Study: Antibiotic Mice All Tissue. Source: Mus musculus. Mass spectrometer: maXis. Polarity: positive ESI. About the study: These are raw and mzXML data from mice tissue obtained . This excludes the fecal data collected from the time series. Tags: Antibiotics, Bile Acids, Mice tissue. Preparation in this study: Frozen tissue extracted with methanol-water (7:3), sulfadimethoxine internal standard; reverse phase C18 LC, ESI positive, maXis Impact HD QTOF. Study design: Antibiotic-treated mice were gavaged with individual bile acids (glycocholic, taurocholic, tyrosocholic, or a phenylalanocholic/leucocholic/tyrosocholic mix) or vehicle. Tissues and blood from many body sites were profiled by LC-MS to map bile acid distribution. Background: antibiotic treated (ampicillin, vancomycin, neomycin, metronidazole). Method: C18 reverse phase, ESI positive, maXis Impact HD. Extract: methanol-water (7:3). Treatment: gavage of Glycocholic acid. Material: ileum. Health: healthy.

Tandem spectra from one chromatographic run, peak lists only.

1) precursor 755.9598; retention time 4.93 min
Top (50-100%): 464.289, 465.290
High (20-50%): 482.299, 462.266, 480.281
Mid (5-20%): 466.281, 500.314, 498.290, 516.308, 412.290, 463.275, 484.306, 337.265, 483.290, 413.290, 482.249, 522.290, 464.226

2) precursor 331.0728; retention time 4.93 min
Top (50-100%): 228.040
High (20-50%): 182.058
Mid (5-20%): 194.057, 166.064, 229.042, 182.026, 167.074, 146.115, 227.959, 103.055, 95.094, 213.025, 91.057, 188.009, 229.157, 120.076, 187.018, 199.045

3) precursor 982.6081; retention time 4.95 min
Top (50-100%): 466.313
High (20-50%): 448.302, 430.294, 467.315
Mid (5-20%): 412.282, 498.287, 965.612, 431.295, 516.294, 464.287, 982.604, 482.291, 449.303, 480.275
Low (0-5%): 966.605, 517.298, 450.311, 466.246

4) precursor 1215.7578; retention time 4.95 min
Top (50-100%): 466.311
High (20-50%): 965.608, 966.608, 467.313, 932.641, 931.639
Mid (5-20%): 967.624, 430.301, 412.276, 965.548, 933.633, 449.295, 981.624, 968.605, 488.307, 468.317, 1001.630, 1078.953

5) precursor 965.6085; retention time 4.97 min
Top (50-100%): 466.313, 430.292, 412.281, 448.302
High (20-50%): 467.316, 431.295, 413.284
Mid (5-20%): 464.279, 449.306, 337.249, 482.292, 965.607, 465.281
Low (0-5%): 432.297, 468.319, 414.288, 450.309, 500.301

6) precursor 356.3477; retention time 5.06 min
Top (50-100%): 356.347
High (20-50%): 200.197, 202.211
Mid (5-20%): 184.189, 110.071, 119.088, 133.100, 117.069, 266.119, 105.063, 165.125, 160.079
Low (0-5%): 120.082, 116.033, 203.215, 153.132, 261.097, 348.164

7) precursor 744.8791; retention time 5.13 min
Top (50-100%): 147.075, 260.156, 488.245
High (20-50%): 185.161, 130.047
Mid (5-20%): 743.291, 462.269, 489.251, 261.162, 342.179, 480.268, 148.081, 229.101, 86.097, 490.255, 285.152, 471.223, 213.163

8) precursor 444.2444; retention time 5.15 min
Top (50-100%): 138.090
High (20-50%): 251.171, 140.107
Mid (5-20%): 84.046, 207.149, 177.052, 122.055, 208.124, 148.060, 147.103, 130.051, 110.073, 120.085, 145.029, 95.085, 438.287, 122.038, 169.081

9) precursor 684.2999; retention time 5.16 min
Top (50-100%): 151.076
High (20-50%): 358.202, 205.124, 191.102, 508.273
Mid (5-20%): 201.119, 86.095, 120.080, 509.285, 302.137, 173.092, 215.139, 370.207, 177.095, 222.076, 132.105, 129.066, 231.176

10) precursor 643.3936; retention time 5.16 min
Top (50-100%): 227.171
High (20-50%): 261.118, 326.241
Mid (5-20%): 413.294, 200.182, 431.312, 531.288, 199.179, 414.310, 228.172, 345.220, 136.073, 587.345, 187.143, 554.238, 187.099, 428.259, 215.136

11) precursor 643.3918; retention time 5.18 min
Top (50-100%): 227.173
High (20-50%): 199.178
Mid (5-20%): 431.314, 326.241, 413.302, 136.074, 228.178, 554.240, 313.150, 233.127, 159.092, 215.134, 388.237, 377.288, 177.050, 187.105, 587.335, 414.313

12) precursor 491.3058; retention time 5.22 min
Top (50-100%): 255.168, 183.184, 130.086
High (20-50%): 128.107, 128.070, 473.290, 389.199, 327.189, 84.082, 192.136, 110.070, 157.100, 274.144
Mid (5-20%): 86.099, 304.157, 129.105, 276.151, 259.130

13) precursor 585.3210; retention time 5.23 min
Top (50-100%): 216.098
High (20-50%): 329.184
Mid (5-20%): 357.177, 129.099, 187.141, 217.099, 215.132, 110.073, 207.118, 229.155, 147.112, 147.045, 381.220, 199.175, 239.114, 322.184, 330.184, 143.082

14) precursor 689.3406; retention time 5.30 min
Top (50-100%): 462.261
High (20-50%): 337.249, 463.263, 192.062
Mid (5-20%): 338.250, 319.236, 208.062, 227.141, 146.058, 126.021, 213.164, 209.132, 464.253, 174.052, 129.102, 161.130
Low (0-5%): 159.090, 320.245

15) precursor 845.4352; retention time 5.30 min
Top (50-100%): 379.290
High (20-50%): 380.292
Mid (5-20%): 219.130, 361.285, 347.191, 383.318, 688.359, 381.299
Low (0-5%): 213.160, 348.194, 462.268, 365.309, 297.221, 688.313, 463.268, 101.072, 845.448, 337.248

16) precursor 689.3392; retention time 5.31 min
Top (50-100%): 462.263
High (20-50%): 337.248, 192.063, 463.268
Mid (5-20%): 319.236, 146.058, 227.139, 464.261, 126.020, 338.252, 208.061
Low (0-5%): 352.150, 320.240, 174.053, 209.128, 199.146, 354.170, 653.315

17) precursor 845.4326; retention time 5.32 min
Top (50-100%): 379.291
High (20-50%): 380.294
Mid (5-20%): 219.131, 361.277, 688.357, 347.187, 462.256, 365.312
Low (0-5%): 329.181, 442.253, 230.111, 460.255, 348.190, 461.275, 496.278, 343.194, 470.234, 571.287

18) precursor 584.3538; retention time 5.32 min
Top (50-100%): 130.049
Mid (5-20%): 401.284, 88.039, 129.100, 110.075, 351.299, 135.116, 187.140, 199.144, 255.210, 227.169, 185.114, 367.291, 370.313, 156.075, 213.155, 201.161, 207.075

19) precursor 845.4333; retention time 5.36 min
Top (50-100%): 219.131, 688.360, 347.189
High (20-50%): 689.371
Mid (5-20%): 845.435, 242.145, 329.175, 379.288, 470.243, 330.159, 220.133, 462.262, 230.113, 348.188, 460.276, 185.163, 215.140, 491.292

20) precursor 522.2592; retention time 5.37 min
Top (50-100%): 345.201
High (20-50%): 506.331, 488.313, 346.200, 122.023, 367.291
Mid (5-20%): 129.101, 507.327, 110.070, 160.040, 252.176, 217.132, 349.294, 131.084, 184.065, 333.075, 304.161, 209.102

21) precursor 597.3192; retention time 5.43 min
Top (50-100%): 238.083, 210.089
High (20-50%): 323.170, 256.093
Mid (5-20%): 351.164, 239.085, 228.097, 211.092, 185.128, 324.171, 120.079, 116.065, 110.068, 226.117, 287.142, 136.069, 300.151, 227.176

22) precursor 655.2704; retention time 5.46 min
Top (50-100%): 655.269
Mid (5-20%): 110.071, 263.136, 143.115, 173.127, 201.124, 165.086, 461.261, 129.102, 357.170, 337.243, 151.073, 187.103
Low (0-5%): 235.100, 207.146, 173.089, 229.108, 189.068

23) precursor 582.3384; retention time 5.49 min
Top (50-100%): 162.019
High (20-50%): 180.029, 130.048
Mid (5-20%): 138.021, 349.283, 297.121, 164.017, 145.066, 184.071, 254.205, 163.022, 399.270, 120.010, 255.207, 297.247, 120.994, 121.101, 159.077

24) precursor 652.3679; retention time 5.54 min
Top (50-100%): 263.138
Mid (5-20%): 264.136, 165.090, 116.070, 441.324, 455.344, 369.204, 376.221, 175.069, 462.265, 167.090, 397.314, 284.185, 473.306, 191.108, 201.125, 86.096, 421.295

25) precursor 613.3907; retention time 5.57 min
Top (50-100%): 381.310
High (20-50%): 383.323, 399.317, 255.204
Mid (5-20%): 281.123, 401.334, 141.011, 400.322, 253.190, 363.296, 219.170, 382.312, 384.333, 201.165, 283.233, 313.251, 284.242, 177.160

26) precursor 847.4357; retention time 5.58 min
Top (50-100%): 317.177, 414.156, 246.141, 527.241
High (20-50%): 189.121, 343.124, 430.263, 614.269
Mid (5-20%): 120.078, 415.158, 247.142, 431.269, 743.334, 86.094, 318.178, 689.354, 215.062, 753.372

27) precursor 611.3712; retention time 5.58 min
Top (50-100%): 381.307
High (20-50%): 255.207, 382.311, 213.163, 135.115, 253.195
Mid (5-20%): 383.318, 399.318, 109.101, 241.192, 141.018, 363.300, 254.203, 309.253, 129.102, 95.084, 159.115, 229.189

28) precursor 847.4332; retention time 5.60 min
Top (50-100%): 317.179
High (20-50%): 246.142, 414.158, 527.243
Mid (5-20%): 343.120, 189.121, 381.308, 430.261, 247.144, 132.098, 614.292, 507.334, 614.270, 743.330, 300.177, 528.294, 330.158, 186.085

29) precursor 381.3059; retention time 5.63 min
Top (50-100%): 151.075, 163.072, 135.077
High (20-50%): 105.069, 346.271, 275.190, 149.092, 152.076, 123.079, 163.108, 131.082, 133.100, 137.094
Mid (5-20%): 178.082, 121.063, 107.083, 159.113, 165.083

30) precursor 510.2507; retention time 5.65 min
Top (50-100%): 510.251, 413.199
High (20-50%): 138.050, 414.198, 367.192, 254.110
Mid (5-20%): 300.116, 86.099, 129.103, 145.099, 261.153, 251.130, 282.110, 267.163, 301.115, 248.087, 131.081, 257.135

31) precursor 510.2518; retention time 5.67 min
Top (50-100%): 510.252
High (20-50%): 413.202, 300.116, 138.051
Mid (5-20%): 254.112, 367.193, 414.201, 251.132, 364.218, 368.194, 282.107, 281.125, 301.121
Low (0-5%): 147.109, 238.125, 184.068, 154.084, 395.190

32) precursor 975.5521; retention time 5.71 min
Top (50-100%): 510.252
High (20-50%): 511.253
Mid (5-20%): 489.273, 411.283, 429.303, 487.294, 507.332, 488.310, 498.287, 482.331, 335.257, 441.277, 964.538
Low (0-5%): 117.070, 423.291, 484.352, 326.193, 203.092

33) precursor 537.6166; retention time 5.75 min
Top (50-100%): 201.119
High (20-50%): 148.002, 380.145, 217.078
Mid (5-20%): 136.071, 129.103, 189.088, 518.293, 357.209, 395.247, 202.126, 229.119, 175.114, 405.212, 316.139, 393.187, 116.073, 406.203

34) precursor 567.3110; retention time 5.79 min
Top (50-100%): 226.083, 198.087
Mid (5-20%): 199.087, 227.083, 339.171, 129.100, 228.087, 116.070, 339.145, 151.071, 245.123
Low (0-5%): 155.081, 110.071, 283.179, 156.075, 215.121, 261.154, 340.160

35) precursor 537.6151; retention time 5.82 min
Top (50-100%): 201.121
High (20-50%): 136.074
Mid (5-20%): 229.113, 202.123, 380.143, 518.280, 141.100, 189.083, 86.094, 251.095, 183.108, 279.097, 502.259
Low (0-5%): 148.003, 137.076, 156.100, 129.100, 175.120

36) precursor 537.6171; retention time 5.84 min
Top (50-100%): 201.121
High (20-50%): 136.074, 129.102
Mid (5-20%): 380.141, 202.123, 217.078, 229.115, 86.097, 518.290, 405.205, 116.072, 141.101, 249.157, 184.073, 156.101, 251.105, 175.119, 148.000

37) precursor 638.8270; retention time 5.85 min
Top (50-100%): 229.151
High (20-50%): 230.156
Mid (5-20%): 445.327, 411.315, 429.314, 136.076, 251.142, 412.268, 300.190, 147.116, 201.124, 187.142, 545.297, 441.335, 446.322, 231.152, 425.335, 226.115

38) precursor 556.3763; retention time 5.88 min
Top (50-100%): 556.377
High (20-50%): 175.117, 272.131, 554.244, 211.203, 268.220, 112.085
Mid (5-20%): 255.109, 195.079, 184.071, 158.094, 196.067, 157.073, 238.077, 540.365, 269.121, 213.084, 237.093

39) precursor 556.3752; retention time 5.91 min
Top (50-100%): 556.374
High (20-50%): 175.113, 158.090, 255.104, 312.120
Mid (5-20%): 272.129, 268.223, 212.103, 554.250, 86.096, 237.091, 211.201, 112.086, 172.070, 142.936, 119.086, 136.074, 157.075

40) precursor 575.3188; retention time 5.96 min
Top (50-100%): 271.178
High (20-50%): 299.171, 319.176
Mid (5-20%): 172.113, 347.179, 272.182, 399.252, 158.095, 229.153, 300.176, 159.092, 320.178, 136.074, 110.069, 91.054, 255.214, 86.097, 130.063

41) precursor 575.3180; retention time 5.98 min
Top (50-100%): 271.175
High (20-50%): 299.173, 319.181, 136.073, 158.095, 272.180
Mid (5-20%): 172.116, 300.171, 110.070, 399.245, 229.152, 130.065, 181.055, 383.320, 175.112, 139.072, 147.113, 412.253

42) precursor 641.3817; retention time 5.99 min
Top (50-100%): 151.074
High (20-50%): 467.307
Mid (5-20%): 217.083, 191.105, 175.071, 229.149, 177.049, 152.081, 120.081, 247.092, 205.122, 291.079, 129.102, 136.073, 468.311, 161.099, 199.107, 465.292

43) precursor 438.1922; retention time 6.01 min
Top (50-100%): 438.195, 110.071
High (20-50%): 195.082, 181.107, 136.087, 209.096, 213.088, 121.102, 278.099, 303.122, 187.099, 178.061
Mid (5-20%): 95.062, 94.063, 260.189, 304.118, 102.052, 284.162

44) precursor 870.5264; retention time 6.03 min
Top (50-100%): 456.326
High (20-50%): 457.333
Mid (5-20%): 437.174, 437.200, 458.334, 311.094, 246.093, 561.310, 626.300, 173.123, 456.255, 102.057, 177.055, 203.102, 187.064, 231.179, 208.107, 263.133

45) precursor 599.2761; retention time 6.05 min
Top (50-100%): 423.246
High (20-50%): 424.248
Mid (5-20%): 599.273, 86.097, 235.105, 201.121, 425.249, 151.111, 273.168, 217.092, 133.101, 110.066, 389.292, 199.022, 230.080, 95.080, 254.198, 228.094

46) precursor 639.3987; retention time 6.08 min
Top (50-100%): 165.089
Mid (5-20%): 136.074, 427.350, 120.079, 166.091, 151.074, 175.121, 187.141, 465.296, 129.102, 169.121, 177.096, 152.078, 201.115, 229.151, 428.239, 218.198, 137.130

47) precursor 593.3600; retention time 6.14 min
Top (50-100%): 165.088
High (20-50%): 269.189, 417.326, 399.316, 381.312, 271.202, 167.071
Mid (5-20%): 109.102, 418.338, 141.016, 97.066, 299.235, 255.167, 273.213, 175.110, 109.065, 145.099, 256.172

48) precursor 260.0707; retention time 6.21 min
Top (50-100%): 245.046, 216.046, 203.035
High (20-50%): 175.040, 130.064, 200.066, 174.036, 204.040, 230.022, 159.065
Mid (5-20%): 213.067, 158.056, 217.040, 172.072, 246.052, 212.065, 184.070, 201.020

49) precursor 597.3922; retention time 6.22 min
Top (50-100%): 141.017, 385.341
High (20-50%): 386.343, 215.179, 189.161
Mid (5-20%): 163.142, 243.208, 257.223, 203.177, 229.190, 241.194, 201.161, 110.072, 147.116, 543.360, 107.084, 367.336, 217.190

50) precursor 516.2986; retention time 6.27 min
Top (50-100%): 457.230, 184.071, 104.107
High (20-50%): 146.979, 311.250, 126.020, 227.142, 462.262, 337.247
Mid (5-20%): 458.230, 319.238, 199.144, 86.097, 209.130, 213.161, 149.132, 228.183, 175.113

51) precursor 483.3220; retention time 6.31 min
Top (50-100%): 184.071
Mid (5-20%): 124.998, 104.105, 86.096, 147.117
Low (0-5%): 184.031, 209.132, 272.122, 109.100, 126.023, 159.114, 110.067, 306.276, 219.202, 455.124, 217.057, 141.098, 141.025

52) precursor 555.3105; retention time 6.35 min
Top (50-100%): 361.268, 123.043
High (20-50%): 362.266, 147.041, 189.053
Mid (5-20%): 385.280, 184.072, 163.073, 129.102, 233.076, 148.045, 159.115, 149.131, 427.273, 437.267, 86.097, 203.070, 137.059

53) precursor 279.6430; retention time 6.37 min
Top (50-100%): 184.071
High (20-50%): 124.998, 190.959
Mid (5-20%): 198.965, 228.977, 172.952, 216.978, 162.948, 240.096, 104.108, 181.021, 257.099, 128.986, 158.092, 154.938, 180.956, 86.096, 130.997

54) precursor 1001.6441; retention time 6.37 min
Top (50-100%): 184.071, 520.330
High (20-50%): 482.318, 521.338
Mid (5-20%): 526.288, 483.319, 1001.643, 185.074, 478.285, 522.339
Low (0-5%): 385.273, 566.312, 104.104, 479.298, 505.295, 542.320, 502.280, 527.294

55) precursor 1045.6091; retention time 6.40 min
Top (50-100%): 184.071, 544.331
High (20-50%): 568.337, 520.329, 545.339
Mid (5-20%): 546.335, 521.335, 566.316, 542.310, 504.305, 526.285, 543.312, 502.288, 482.319, 520.263, 524.264
Low (0-5%): 567.324, 590.323

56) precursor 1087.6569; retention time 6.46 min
Top (50-100%): 520.334, 568.333, 1087.662
High (20-50%): 544.334, 521.337, 569.339
Mid (5-20%): 104.106, 545.339, 184.071, 542.318, 566.316, 570.341
Low (0-5%): 522.337, 623.433, 1085.645, 543.317, 671.434, 567.322

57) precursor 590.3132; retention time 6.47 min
Top (50-100%): 531.238, 104.106
High (20-50%): 146.980, 532.242
Mid (5-20%): 335.203, 86.098, 184.070, 407.249, 385.270, 224.141, 95.086, 102.052, 187.137, 129.105, 157.103, 363.205, 386.281, 201.129

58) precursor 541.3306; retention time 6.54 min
Top (50-100%): 184.071, 123.043
High (20-50%): 104.108, 147.043, 483.245
Mid (5-20%): 347.284, 124.998, 337.267, 137.057, 124.048, 413.260, 348.293, 146.976, 148.004, 484.206
Low (0-5%): 526.323, 217.046, 203.172

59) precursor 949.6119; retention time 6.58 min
Top (50-100%): 496.332, 184.071
High (20-50%): 497.336
Mid (5-20%): 498.341, 185.071
Low (0-5%): 518.309, 478.319

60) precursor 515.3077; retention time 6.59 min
Top (50-100%): 146.980, 459.243, 313.268
High (20-50%): 462.257
Mid (5-20%): 240.098, 86.097, 104.107, 184.069, 337.246, 480.265, 126.019, 460.251
Low (0-5%): 355.263, 463.259, 164.991, 314.271, 109.104, 319.241
